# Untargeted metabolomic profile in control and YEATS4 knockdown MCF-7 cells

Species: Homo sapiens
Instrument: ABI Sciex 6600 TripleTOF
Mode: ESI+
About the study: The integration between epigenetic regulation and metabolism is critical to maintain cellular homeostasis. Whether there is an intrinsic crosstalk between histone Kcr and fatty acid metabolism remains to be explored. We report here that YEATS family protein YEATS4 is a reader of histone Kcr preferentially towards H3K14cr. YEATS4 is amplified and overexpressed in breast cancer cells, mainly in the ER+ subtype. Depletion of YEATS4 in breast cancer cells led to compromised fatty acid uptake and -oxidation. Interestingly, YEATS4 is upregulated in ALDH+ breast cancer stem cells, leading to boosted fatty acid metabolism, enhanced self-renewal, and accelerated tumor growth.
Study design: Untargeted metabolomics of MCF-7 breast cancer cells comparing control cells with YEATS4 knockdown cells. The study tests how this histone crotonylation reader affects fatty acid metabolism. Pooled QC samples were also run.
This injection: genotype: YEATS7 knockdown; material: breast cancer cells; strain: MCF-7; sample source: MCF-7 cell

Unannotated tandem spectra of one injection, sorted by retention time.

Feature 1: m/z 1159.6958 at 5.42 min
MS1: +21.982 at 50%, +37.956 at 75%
784.931 / 100
1046.565 / 100
46.900 / 50
97.092 / 50
189.207 / 50
212.181 / 50
231.251 / 50
240.079 / 50
301.073 / 50
314.321 / 50
319.826 / 50
337.703 / 50
380.387 / 50
380.829 / 50
383.169 / 50
408.691 / 50
411.888 / 50
424.406 / 50

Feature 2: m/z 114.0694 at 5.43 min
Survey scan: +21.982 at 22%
44.052 / 100
43.030 / 19
68.052 / 9
41.042 / 5
42.018 / 5
70.049 / 5
72.046 / 5
86.077 / 5
51.004 / 4
52.053 / 4
54.029 / 4
55.055 / 4
55.890 / 4
56.961 / 4
58.067 / 4
58.978 / 4
59.913 / 4
60.032 / 4

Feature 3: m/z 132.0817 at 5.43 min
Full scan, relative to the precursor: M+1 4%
44.051 / 100
43.030 / 59
90.058 / 12

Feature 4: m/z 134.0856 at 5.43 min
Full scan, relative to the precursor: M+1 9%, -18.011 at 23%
44.051 / 100
90.058 / 29
43.030 / 18
87.080 / 7
45.054 / 7
92.062 / 4
58.053 / 3
72.056 / 3
132.079 / 3

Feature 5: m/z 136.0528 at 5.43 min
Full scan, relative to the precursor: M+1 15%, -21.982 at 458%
91.057 / 100
119.047 / 50
42.947 / 25
44.053 / 25
55.028 / 25
70.917 / 25
74.048 / 25
84.071 / 25
91.880 / 25
94.975 / 25
100.104 / 25
105.048 / 25
107.052 / 25
109.016 / 25
41.990 / 21
44.965 / 21
48.019 / 21
49.919 / 21

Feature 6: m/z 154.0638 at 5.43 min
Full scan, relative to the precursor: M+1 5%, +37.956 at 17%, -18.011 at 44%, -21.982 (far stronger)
59.029 / 100
43.061 / 50
60.048 / 50
80.982 / 50
92.117 / 50
111.087 / 50
112.074 / 50
136.059 / 50
138.027 / 50
140.020 / 50
41.042 / 43
42.960 / 43
44.919 / 43
45.917 / 43
48.019 / 43
53.039 / 43
53.910 / 43
56.897 / 43

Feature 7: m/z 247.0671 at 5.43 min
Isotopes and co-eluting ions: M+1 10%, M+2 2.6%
98.986 / 100
80.976 / 5
57.034 / 3

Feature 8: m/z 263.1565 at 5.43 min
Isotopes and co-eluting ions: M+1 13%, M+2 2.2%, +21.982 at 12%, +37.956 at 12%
132.082 / 100
90.058 / 36
44.051 / 4

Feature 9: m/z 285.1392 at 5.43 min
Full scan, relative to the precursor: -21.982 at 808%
132.082 / 100
90.057 / 35
136.052 / 28
154.063 / 5

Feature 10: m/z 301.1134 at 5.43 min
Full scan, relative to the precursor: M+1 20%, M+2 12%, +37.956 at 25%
170.042 / 100
152.024 / 94
136.051 / 75
132.080 / 25
114.072 / 16
126.038 / 16
154.062 / 16
44.051 / 8
49.049 / 8
94.933 / 8
133.082 / 8
157.205 / 8
179.042 / 8
184.081 / 8
194.024 / 8
197.011 / 8
214.032 / 8
225.091 / 8

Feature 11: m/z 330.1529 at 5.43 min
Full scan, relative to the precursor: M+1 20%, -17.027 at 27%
73.029 / 100
97.027 / 47
85.029 / 42
145.055 / 39
115.044 / 25
57.034 / 17
127.045 / 17
133.053 / 17
69.035 / 13
43.019 / 8
61.031 / 8
80.976 / 8
91.041 / 8
150.079 / 8
152.024 / 8
163.067 / 8
170.040 / 8
59.048 / 4

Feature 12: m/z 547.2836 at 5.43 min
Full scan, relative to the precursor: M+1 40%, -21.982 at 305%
154.063 / 100
285.133 / 64
170.036 / 43
267.112 / 16
306.030 / 14
324.050 / 12
362.159 / 9
380.182 / 9
398.199 / 9
223.124 / 7
416.086 / 7
416.207 / 7
85.029 / 5
94.033 / 5
115.041 / 5
132.082 / 5
136.054 / 5
249.112 / 5

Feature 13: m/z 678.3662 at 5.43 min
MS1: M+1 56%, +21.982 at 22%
285.143 / 100
170.042 / 22
154.060 / 19
416.209 / 16
547.156 / 16
416.095 / 14
529.153 / 10
398.085 / 6
132.080 / 5
286.152 / 3
301.125 / 3
306.027 / 3
324.045 / 3
437.115 / 3
498.517 / 3
511.144 / 3
519.115 / 3
631.888 / 3

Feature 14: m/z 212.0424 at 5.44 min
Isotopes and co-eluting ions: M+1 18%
98.980 / 100
152.019 / 75
40.957 / 25
79.046 / 25
85.980 / 25
95.075 / 25
108.083 / 25
109.049 / 25
109.995 / 25
117.071 / 25
126.035 / 25
151.123 / 25
170.011 / 25
172.169 / 25
183.190 / 25
193.993 / 25
194.128 / 25
149.125 / 21

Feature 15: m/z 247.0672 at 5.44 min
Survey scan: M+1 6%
98.987 / 100
80.974 / 4
57.035 / 2

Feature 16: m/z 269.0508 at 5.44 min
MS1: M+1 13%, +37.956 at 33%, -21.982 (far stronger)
98.986 / 100
57.035 / 4
80.978 / 4
75.043 / 3
176.998 / 3
195.012 / 3
263.109 / 3

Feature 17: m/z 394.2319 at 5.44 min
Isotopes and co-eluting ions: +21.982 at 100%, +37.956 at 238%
132.080 / 100
90.057 / 22
49.964 / 11
82.937 / 11
100.130 / 11
103.988 / 11
113.061 / 11
113.903 / 11
116.972 / 11
127.836 / 11
163.873 / 11
173.024 / 11
193.043 / 11
197.037 / 11
200.019 / 11
209.913 / 11
212.790 / 11
214.777 / 11

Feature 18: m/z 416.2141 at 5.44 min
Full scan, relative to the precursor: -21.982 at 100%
154.063 / 100
136.052 / 23
223.122 / 8
170.036 / 6
250.005 / 6
306.022 / 5
267.116 / 5
132.082 / 3
231.987 / 2

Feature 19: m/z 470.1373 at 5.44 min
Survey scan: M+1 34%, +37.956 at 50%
207.996 / 100
339.055 / 60
154.067 / 33
136.052 / 17
165.974 / 17
321.047 / 17
170.040 / 11
189.985 / 11
223.122 / 11
297.027 / 11
40.038 / 6
132.079 / 6
137.029 / 6
138.065 / 6
139.176 / 6
142.070 / 6
160.845 / 6
172.121 / 6

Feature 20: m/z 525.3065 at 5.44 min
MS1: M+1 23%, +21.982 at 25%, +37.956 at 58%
132.080 / 100
263.155 / 28

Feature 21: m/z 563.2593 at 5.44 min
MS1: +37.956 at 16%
170.038 / 100
301.101 / 22
132.079 / 18
283.091 / 17
378.143 / 16
396.158 / 13
414.168 / 10
263.157 / 7
432.178 / 6
265.080 / 3
152.024 / 2
239.100 / 2

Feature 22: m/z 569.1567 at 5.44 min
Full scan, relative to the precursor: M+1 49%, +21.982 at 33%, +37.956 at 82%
307.002 / 100
170.038 / 23
346.031 / 18
438.070 / 15
307.122 / 12
214.958 / 9
301.103 / 9
384.935 / 9
176.041 / 6
283.096 / 6
322.994 / 6
378.135 / 6
415.742 / 6
432.181 / 6
72.880 / 3
113.855 / 3
139.970 / 3
154.198 / 3

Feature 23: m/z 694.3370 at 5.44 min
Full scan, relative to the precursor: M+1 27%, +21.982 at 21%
301.115 / 100
170.040 / 76
432.181 / 29
414.171 / 9
396.147 / 4
563.252 / 4
132.072 / 3
245.127 / 3
307.016 / 3
307.310 / 3
378.146 / 3
438.064 / 3
471.744 / 3
601.231 / 3

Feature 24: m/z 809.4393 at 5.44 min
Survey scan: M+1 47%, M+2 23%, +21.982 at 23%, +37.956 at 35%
416.212 / 100
285.138 / 29
547.284 / 16
170.036 / 15
301.108 / 11
547.179 / 9
416.098 / 7
432.181 / 7
678.217 / 7
132.087 / 4
290.687 / 4
563.239 / 4
650.528 / 4
210.814 / 2
263.155 / 2
277.915 / 2
286.261 / 2
304.897 / 2

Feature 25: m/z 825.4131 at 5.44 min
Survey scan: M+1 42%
432.184 / 100
301.113 / 33
563.255 / 30
170.038 / 12
694.346 / 3

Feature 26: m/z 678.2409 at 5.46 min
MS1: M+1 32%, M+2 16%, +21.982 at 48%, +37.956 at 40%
285.140 / 100
154.064 / 22
416.213 / 17
416.092 / 13
170.038 / 13
547.166 / 12
529.157 / 6
398.074 / 5
511.141 / 3
324.038 / 3
306.023 / 3
136.051 / 3
132.082 / 2

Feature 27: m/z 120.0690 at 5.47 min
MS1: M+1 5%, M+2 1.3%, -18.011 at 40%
56.051 / 100
74.062 / 18
57.035 / 14

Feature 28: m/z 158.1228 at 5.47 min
158.125 / 100
56.051 / 96
84.083 / 61
58.065 / 52
74.062 / 30
57.034 / 22
116.074 / 18
85.091 / 15
71.051 / 13
45.034 / 11
70.067 / 9
86.099 / 7
72.082 / 6
41.042 / 3
42.036 / 3
68.052 / 3
73.033 / 3
98.099 / 3

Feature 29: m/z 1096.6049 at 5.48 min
1096.604 / 100
978.087 / 10
158.126 / 7
108.043 / 5
116.071 / 5
174.138 / 5
195.989 / 5
211.979 / 5
215.167 / 5
228.278 / 5
276.290 / 5
328.083 / 5
373.441 / 5
426.503 / 5
439.504 / 5
445.485 / 5
540.921 / 5
604.772 / 5

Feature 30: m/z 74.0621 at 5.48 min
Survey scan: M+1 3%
57.034 / 100
56.052 / 96
44.053 / 25
45.036 / 25
42.038 / 19
43.022 / 19
41.028 / 13
53.016 / 13
54.002 / 13
59.045 / 13
45.503 / 6
58.498 / 6
74.064 / 6
48.054 / 5
49.023 / 5
50.011 / 5
52.069 / 5
55.073 / 5

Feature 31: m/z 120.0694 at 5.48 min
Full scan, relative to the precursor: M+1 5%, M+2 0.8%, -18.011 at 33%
56.051 / 100
74.062 / 20
57.035 / 15
46.030 / 2

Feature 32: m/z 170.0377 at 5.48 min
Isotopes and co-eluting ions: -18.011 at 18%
56.051 / 100
74.063 / 36
124.089 / 18
57.035 / 15
83.063 / 9
96.069 / 8
97.077 / 6
81.045 / 3
84.047 / 3
109.074 / 3
58.068 / 2
102.096 / 2
110.075 / 2
125.076 / 2

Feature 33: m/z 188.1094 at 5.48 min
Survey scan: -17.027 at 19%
84.047 / 100
130.053 / 9
60.046 / 4
85.030 / 4
42.033 / 3
56.052 / 2
59.061 / 2
83.060 / 2

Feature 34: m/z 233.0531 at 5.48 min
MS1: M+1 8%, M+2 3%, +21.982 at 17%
84.047 / 100
113.988 / 52
72.962 / 21
56.966 / 15
67.985 / 7
71.952 / 7
83.063 / 7
85.034 / 7
102.055 / 7
130.056 / 7
44.014 / 4
56.047 / 4
59.049 / 4
70.000 / 4
97.076 / 4
101.076 / 4
111.059 / 4
127.015 / 4

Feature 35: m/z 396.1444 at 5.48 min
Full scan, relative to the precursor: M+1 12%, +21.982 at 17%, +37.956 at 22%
189.026 / 100
233.055 / 19
113.987 / 9
207.036 / 7

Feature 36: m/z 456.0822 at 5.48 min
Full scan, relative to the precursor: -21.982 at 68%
189.022 / 100
292.989 / 97
337.014 / 53
244.178 / 25
248.964 / 25
233.046 / 19
207.040 / 15
266.981 / 15
271.017 / 15
368.027 / 15
180.016 / 7
194.018 / 7
195.987 / 7
226.161 / 7
235.975 / 7
255.037 / 7
291.341 / 7
324.005 / 7

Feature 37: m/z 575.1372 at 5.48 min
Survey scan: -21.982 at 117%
456.080 / 100
412.043 / 80
575.142 / 39
368.016 / 35
531.095 / 25
180.012 / 8
292.994 / 8
323.995 / 8
337.017 / 8
458.226 / 8
487.077 / 8
99.034 / 4
136.057 / 4
164.026 / 4
169.947 / 4
206.036 / 4
213.147 / 4
235.962 / 4

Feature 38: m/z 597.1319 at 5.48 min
478.068 / 100
440.105 / 72
456.086 / 62
434.038 / 29
412.054 / 22
180.014 / 15
321.049 / 15
345.992 / 15
359.010 / 15
390.014 / 15
519.317 / 15
575.132 / 15
147.928 / 7
153.985 / 7
183.836 / 7
191.097 / 7
193.141 / 7
195.987 / 7

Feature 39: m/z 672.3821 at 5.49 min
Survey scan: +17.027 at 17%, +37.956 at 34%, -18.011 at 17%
371.164 / 100
470.247 / 85
260.132 / 54
478.075 / 40
541.274 / 40
114.059 / 27
440.111 / 27
575.233 / 27
70.061 / 13
84.914 / 13
136.066 / 13
152.810 / 13
170.005 / 13
211.785 / 13
213.131 / 13
215.961 / 13
228.142 / 13
243.111 / 13

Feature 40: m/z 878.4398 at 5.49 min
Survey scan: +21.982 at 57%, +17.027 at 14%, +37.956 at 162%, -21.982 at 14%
878.451 / 100
688.327 / 18
371.180 / 9
471.161 / 9
550.666 / 9
759.165 / 9
789.397 / 9
171.997 / 4
175.059 / 4
195.991 / 4
207.769 / 4
239.177 / 4
245.015 / 4
248.729 / 4
265.717 / 4
268.183 / 4
276.773 / 4
381.449 / 4

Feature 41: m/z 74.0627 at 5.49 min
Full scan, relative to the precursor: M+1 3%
56.049 / 100
57.037 / 96
42.036 / 39
45.035 / 39
43.020 / 23
44.052 / 23
59.039 / 23
41.027 / 16
54.034 / 16
74.064 / 16
53.020 / 8
68.652 / 8
43.933 / 7
46.071 / 7
46.898 / 7
55.055 / 7
55.902 / 7
57.486 / 7

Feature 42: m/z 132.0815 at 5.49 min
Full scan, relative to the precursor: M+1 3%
44.051 / 100
43.030 / 20
90.057 / 5
68.050 / 3

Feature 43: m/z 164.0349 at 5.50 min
62.983 / 100
44.051 / 3
90.057 / 3
86.064 / 3
68.050 / 2
100.059 / 2
120.009 / 2

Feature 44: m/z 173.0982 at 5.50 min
70.067 / 100

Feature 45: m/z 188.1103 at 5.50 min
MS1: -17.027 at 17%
84.047 / 100
130.053 / 12
56.051 / 5
85.030 / 3
101.073 / 3
59.060 / 3
60.047 / 2
41.040 / 2

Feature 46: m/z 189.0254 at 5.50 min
84.083 / 100
85.048 / 22
72.962 / 9
126.095 / 7
130.088 / 6
113.988 / 5
56.052 / 3
42.032 / 2
56.965 / 2
101.070 / 2
102.058 / 2
131.060 / 2
143.122 / 2

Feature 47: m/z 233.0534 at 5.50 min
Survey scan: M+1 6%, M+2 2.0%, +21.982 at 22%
113.991 / 100
70.068 / 57
67.981 / 23
72.960 / 23
189.024 / 23
55.064 / 11
56.966 / 11
65.038 / 11
84.086 / 11
85.030 / 11
102.053 / 11
105.019 / 11
112.037 / 11
114.953 / 11
120.886 / 11
128.057 / 11
132.071 / 11
161.070 / 11

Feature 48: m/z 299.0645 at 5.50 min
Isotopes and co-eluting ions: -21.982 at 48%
153.983 / 100
211.010 / 27
193.000 / 3
171.997 / 2
182.003 / 2
210.080 / 2

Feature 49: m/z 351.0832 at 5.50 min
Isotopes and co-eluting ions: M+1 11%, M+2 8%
153.981 / 100
120.004 / 67
174.051 / 67
210.027 / 67
211.020 / 67
232.075 / 67
247.012 / 67
280.141 / 67
333.194 / 67
49.910 / 33
78.002 / 33
164.039 / 33
169.976 / 33
192.992 / 33
195.136 / 33
199.046 / 33
214.069 / 33
216.800 / 33

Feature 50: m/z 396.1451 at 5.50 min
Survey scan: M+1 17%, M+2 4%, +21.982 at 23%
189.026 / 100
113.990 / 12
233.052 / 10
207.042 / 5
243.054 / 5
72.960 / 3
78.966 / 3
186.029 / 3

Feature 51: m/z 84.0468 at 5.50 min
42.037 / 100
56.051 / 30
84.048 / 30
41.041 / 20
43.026 / 10
55.056 / 10
40.026 / 8
41.913 / 8
53.080 / 8
57.084 / 8
58.076 / 8
61.928 / 8
65.965 / 8
68.968 / 8
72.084 / 8
74.873 / 8
75.069 / 8
82.067 / 8

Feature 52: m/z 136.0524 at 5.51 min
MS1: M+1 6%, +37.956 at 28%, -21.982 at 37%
119.038 / 100
94.041 / 32
109.055 / 32
91.058 / 21
92.029 / 21
95.081 / 21
57.069 / 11
65.016 / 11
67.006 / 11
84.043 / 11
97.907 / 11
99.039 / 11
117.063 / 11
129.931 / 11
48.974 / 9
51.071 / 9
54.963 / 9
62.962 / 9

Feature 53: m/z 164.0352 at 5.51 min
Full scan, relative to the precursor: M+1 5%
62.983 / 100

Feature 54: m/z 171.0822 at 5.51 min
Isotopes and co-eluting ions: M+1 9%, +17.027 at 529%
84.046 / 100
62.984 / 59
43.020 / 24
72.047 / 24
125.094 / 24
41.039 / 12
46.065 / 12
55.054 / 12
67.045 / 12
76.079 / 12
82.049 / 12
94.041 / 12
98.043 / 12
107.903 / 12
120.010 / 12
123.978 / 12
112.107 / 10
113.022 / 10

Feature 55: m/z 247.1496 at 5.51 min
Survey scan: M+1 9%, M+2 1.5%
70.067 / 100
188.098 / 82
116.076 / 71
175.124 / 67
115.089 / 47
112.090 / 25
158.096 / 23
60.058 / 20
142.090 / 19
90.059 / 18
247.153 / 14
74.025 / 13
72.083 / 11
98.987 / 11
130.101 / 11
88.079 / 9
120.007 / 9
121.010 / 9

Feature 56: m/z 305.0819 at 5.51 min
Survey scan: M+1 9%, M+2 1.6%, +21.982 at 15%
164.035 / 100
120.006 / 30
62.983 / 6

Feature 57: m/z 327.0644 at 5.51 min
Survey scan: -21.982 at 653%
141.989 / 100
164.035 / 71
120.009 / 18
239.007 / 15
118.998 / 10
160.003 / 9
98.987 / 8
62.983 / 5
209.978 / 5
257.020 / 5
108.008 / 2
112.960 / 2
117.988 / 2
134.024 / 2
208.990 / 2
236.988 / 2

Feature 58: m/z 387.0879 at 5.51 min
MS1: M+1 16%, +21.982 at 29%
164.034 / 100
120.007 / 17
62.982 / 3
239.005 / 2
305.081 / 2

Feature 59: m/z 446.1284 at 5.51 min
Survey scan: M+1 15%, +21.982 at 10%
164.035 / 100
305.079 / 19
120.004 / 5

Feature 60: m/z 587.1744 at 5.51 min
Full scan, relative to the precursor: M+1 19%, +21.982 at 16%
446.131 / 100
164.034 / 47
305.081 / 34
120.009 / 4
327.055 / 3
402.118 / 3
128.954 / 2
261.050 / 2
444.743 / 2
468.100 / 2

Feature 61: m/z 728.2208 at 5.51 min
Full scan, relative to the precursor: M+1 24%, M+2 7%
446.128 / 100
587.178 / 33
728.226 / 18
164.035 / 11
305.089 / 9
609.162 / 7
292.700 / 5
402.104 / 5
542.101 / 5
706.146 / 5
160.906 / 2
172.078 / 2
187.077 / 2
193.858 / 2
261.950 / 2
266.758 / 2
302.255 / 2
423.917 / 2

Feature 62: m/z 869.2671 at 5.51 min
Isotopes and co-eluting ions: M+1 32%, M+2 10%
869.273 / 100
587.178 / 65
446.131 / 50
689.252 / 30
728.222 / 30
750.189 / 30
609.151 / 20
210.092 / 10
231.185 / 10
236.973 / 10
238.885 / 10
256.308 / 10
272.950 / 10
299.705 / 10
303.136 / 10
305.089 / 10
307.694 / 10
324.101 / 10

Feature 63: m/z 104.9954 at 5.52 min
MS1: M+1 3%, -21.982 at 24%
45.056 / 100
59.071 / 100
60.082 / 100
61.086 / 100
42.067 / 50
44.053 / 50
50.941 / 50
46.055 / 43
51.068 / 43
51.905 / 43
56.993 / 43
58.068 / 43
60.977 / 43
62.056 / 43
68.021 / 43
69.095 / 43
71.940 / 43
77.043 / 43

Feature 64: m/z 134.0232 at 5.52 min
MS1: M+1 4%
44.051 / 100
45.052 / 25
60.081 / 25
79.051 / 25
92.059 / 25
42.959 / 21
43.930 / 21
50.065 / 21
59.067 / 21
63.932 / 21
66.895 / 21
67.015 / 21
72.045 / 21
73.053 / 21
73.899 / 21
74.029 / 21
75.071 / 21
77.005 / 21

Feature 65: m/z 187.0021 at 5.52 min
104.993 / 100
117.993 / 10
40.961 / 5
43.016 / 5
70.043 / 5
82.025 / 5
88.029 / 5
94.090 / 5
119.009 / 5
120.009 / 5
125.054 / 5
128.950 / 5
170.012 / 5
63.954 / 4
68.025 / 4
68.903 / 4
73.028 / 4
73.891 / 4

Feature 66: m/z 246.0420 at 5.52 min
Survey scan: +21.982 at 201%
120.007 / 100
164.035 / 69
62.983 / 59

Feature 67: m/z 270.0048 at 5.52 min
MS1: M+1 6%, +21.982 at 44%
128.958 / 100
104.995 / 6
164.035 / 5
84.965 / 4
120.006 / 3
106.001 / 2
141.989 / 2

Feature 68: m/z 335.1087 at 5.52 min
335.107 / 100
128.958 / 13
203.063 / 6
317.108 / 6
84.967 / 3
194.032 / 3
245.074 / 3
54.911 / 1
73.963 / 1
77.955 / 1
89.037 / 1
98.895 / 1
104.997 / 1
105.998 / 1
130.963 / 1
137.923 / 1
141.989 / 1
144.938 / 1

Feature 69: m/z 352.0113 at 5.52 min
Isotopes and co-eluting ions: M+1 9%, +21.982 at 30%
128.958 / 100
141.989 / 5
104.997 / 3

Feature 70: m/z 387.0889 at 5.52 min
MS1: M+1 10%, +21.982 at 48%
164.034 / 100
120.006 / 14
128.961 / 7
62.984 / 3
305.077 / 2

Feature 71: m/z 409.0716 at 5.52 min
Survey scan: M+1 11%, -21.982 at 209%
239.011 / 100
164.034 / 66
141.991 / 34
120.009 / 14
128.961 / 14
244.944 / 14
257.022 / 14
283.032 / 14
186.018 / 11
223.998 / 11
62.984 / 7
134.026 / 7
159.996 / 7
236.991 / 7
297.020 / 7
313.067 / 7
321.027 / 7
327.106 / 7

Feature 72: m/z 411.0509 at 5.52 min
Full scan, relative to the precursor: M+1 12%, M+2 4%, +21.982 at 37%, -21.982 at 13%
128.958 / 100
164.035 / 33
305.022 / 24
165.039 / 14
104.997 / 6
238.008 / 6
260.994 / 6
278.999 / 6
120.006 / 4
238.998 / 4
247.021 / 4
269.979 / 4
323.044 / 4
349.047 / 4

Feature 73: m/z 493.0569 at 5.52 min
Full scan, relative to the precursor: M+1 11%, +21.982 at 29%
128.954 / 100
349.049 / 56
352.015 / 28
305.020 / 26
164.037 / 25
387.022 / 17
263.995 / 14
411.056 / 9
104.996 / 6
165.045 / 6
247.023 / 6
260.987 / 6
269.990 / 6
308.027 / 6
323.037 / 6
345.010 / 6
367.035 / 6
373.167 / 6

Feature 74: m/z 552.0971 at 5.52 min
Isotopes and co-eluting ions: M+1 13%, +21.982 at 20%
385.958 / 100
164.032 / 92
349.049 / 73
128.953 / 57
274.920 / 57
345.966 / 57
402.031 / 57
490.080 / 57
316.930 / 46
411.056 / 46
446.060 / 46
381.040 / 34
51.957 / 23
132.978 / 23
234.925 / 23
305.027 / 23
306.096 / 23
388.093 / 23
